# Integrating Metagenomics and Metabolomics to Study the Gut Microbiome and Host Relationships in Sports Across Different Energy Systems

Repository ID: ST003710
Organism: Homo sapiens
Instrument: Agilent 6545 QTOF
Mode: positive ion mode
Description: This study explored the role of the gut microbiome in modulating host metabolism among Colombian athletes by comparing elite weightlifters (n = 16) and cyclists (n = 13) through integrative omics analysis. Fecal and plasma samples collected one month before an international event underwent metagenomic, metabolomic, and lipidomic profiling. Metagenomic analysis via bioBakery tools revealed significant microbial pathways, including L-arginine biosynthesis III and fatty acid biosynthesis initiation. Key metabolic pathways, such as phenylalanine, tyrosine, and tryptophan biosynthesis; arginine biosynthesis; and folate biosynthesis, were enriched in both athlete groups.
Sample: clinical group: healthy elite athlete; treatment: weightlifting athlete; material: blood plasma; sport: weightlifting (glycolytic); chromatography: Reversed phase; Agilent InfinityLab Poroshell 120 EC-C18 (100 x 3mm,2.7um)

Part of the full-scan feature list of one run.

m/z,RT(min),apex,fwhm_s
135.117,9.24,1.2e3,15
333.167,9.26,3.6e3,5
255.123,9.26,2.7e3,4
237.112,9.27,4.8e3,4
201.055,9.27,3.9e3,4
311.186,9.27,3.2e3,4
382.296,9.27,2.6e3,3
165.055,9.27,1.5e3,26
174.993,9.29,1.4e3,6
251.000,9.29,1.2e3,6
98.995,9.32,3.6e3,9
99.012,9.32,2.1e3,9
540.366,9.34,4.0e3,8
121.072,9.34,1.3e3,194
316.284,9.34,1.3e3,5
458.348,9.37,5.5e3,4
272.259,9.37,1.3e3,5
368.280,9.39,5.9e3,4
102.947,9.39,1.2e3,4
286.144,9.40,7.2e3,4
357.279,9.40,2.3e3,9
1088.189,9.40,1.9e3,8
1088.068,9.40,1.5e3,6
415.212,9.42,2.2e3,4
1023.819,9.42,1.3e3,4
1087.379,9.44,7.8e3,9
1023.358,9.44,5.9e3,8
1023.300,9.44,5.4e3,7
1023.240,9.44,5.2e3,10
1087.566,9.44,5.1e3,8
1087.690,9.44,3.3e3,8
1023.596,9.44,3.2e3,3
1023.062,9.44,3.2e3,5
1086.874,9.44,2.8e3,8
1015.532,9.44,2.6e3,11
416.214,9.44,2.4e3,9
1090.558,9.44,2.3e3,5
966.784,9.44,1.9e3,6
1088.762,9.44,1.8e3,5
1082.487,9.44,1.8e3,6
